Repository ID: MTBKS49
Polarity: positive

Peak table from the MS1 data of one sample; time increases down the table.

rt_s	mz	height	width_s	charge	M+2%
95	851.051	3.8e1	5	-	-
95	637.021	3.7e1	5	-	-
95	217.955	3.5e1	5	-	-
95	689.008	3.3e1	4	-	-
95	934.014	3.1e1	3	-	-
95	449.841	3.1e1	6	-	-
95	275.993	2.4e1	5	-	-
95	718.020	2.3e1	4	-	-
96	931.013	9.8e1	5	1	-
96	416.011	9.3e1	8	-	-
96	292.987	9.3e1	9	-	-
96	972.961	8.4e1	6	-	-
96	184.016	5.6e1	8	-	-
96	456.849	4.6e1	4	1	-
96	637.028	4.4e1	5	-	-
96	415.007	3.9e1	7	-	-
96	132.046	3.4e1	5	-	-
96	950.032	3.4e1	4	-	-
96	466.951	3.3e1	4	-	-
96	974.956	2.9e1	5	-	-
96	325.074	2.8e1	6	-	-
96	409.010	2.8e1	5	-	-
96	853.063	2.5e1	5	-	-
96	952.995	4.8e1	5	1	-
96	464.962	4.3e1	5	-	-
96	297.946	4.2e1	8	-	-
96	948.036	3.7e1	3	-	-
96	380.076	3.7e1	5	-	-
96	398.046	3.6e1	7	-	-
96	333.915	3.1e1	5	-	-
96	384.830	2.8e1	4	-	-
96	639.856	2.7e1	7	-	-
96	656.031	2.4e1	4	-	-
97	252.968	9.6e1	10	-	-
97	253.961	8.1e1	7	-	-
97	412.998	6.0e1	7	-	-
97	933.023	5.9e1	3	-	-
97	452.836	5.7e1	4	-	-
97	532.969	5.6e1	7	-	-
97	454.839	5.3e1	6	-	-
97	465.961	5.2e1	7	-	-
97	467.964	4.8e1	8	-	-
97	293.986	3.7e1	3	-	-
97	114.037	3.2e1	8	-	-
97	247.980	2.5e1	4	-	-
97	130.048	5.6e1	16	-	-
97	145.044	4.5e1	4	-	-
97	317.987	3.1e1	5	-	-
97	127.038	3.0e1	8	-	-
98	255.989	8.7e1	15	-	-
98	117.019	2.7e1	8	-	-
98	638.852	2.4e1	4	-	-
98	450.842	5.6e1	7	-	-
98	451.839	3.5e1	4	-	-
98	306.951	3.5e1	6	-	-
98	383.834	3.2e1	5	-	-
98	381.836	2.7e1	9	-	-
99	453.839	4.8e1	9	-	-
99	139.989	4.4e1	3	-	-
99	458.845	3.2e1	2	-	-
99	380.836	3.2e1	3	-	-
99	340.987	2.5e1	4	-	-
100	224.969	8.3e1	14	1	-
100	223.062	4.1e1	13	-	-
100	384.835	3.9e1	12	-	-
100	231.971	9.2e1	15	-	-
100	214.967	6.1e1	12	-	-
100	229.964	5.2e1	13	-	-
100	455.841	4.7e1	11	-	-
100	322.970	3.5e1	4	-	-
100	327.971	2.7e1	7	-	-
101	454.835	5.0e1	5	-	-
101	144.962	2.5e1	3	-	-
101	146.955	2.4e1	5	-	-
101	171.968	4.7e1	12	-	-
101	177.052	4.2e1	9	-	-
101	385.838	3.0e1	10	-	-
102	452.843	5.5e1	13	-	-
102	258.979	5.1e1	14	-	-
102	171.971	5.1e1	4	-	-
102	183.963	4.6e1	11	-	-
102	226.971	2.5e1	7	-	-
103	453.848	5.1e1	5	-	-
103	258.983	5.0e1	4	-	-
103	386.836	3.6e1	3	-	-
103	188.970	2.6e1	4	-	-
103	185.968	7.9e1	10	-	-
103	297.082	6.7e1	7	-	-
103	149.932	4.8e1	21	-	-
103	379.837	2.5e1	6	-	-
104	185.972	8.1e1	4	-	-
104	147.940	5.8e1	5	-	-
104	137.963	3.9e1	15	-	-
104	223.972	3.6e1	7	-	-
104	125.968	3.5e1	8	-	-
104	225.965	2.4e1	3	-	-
105	297.077	7.2e1	7	-	-
105	384.844	3.2e1	7	-	-
105	138.999	3.9e1	5	-	-
105	142.960	2.7e1	6	-	-
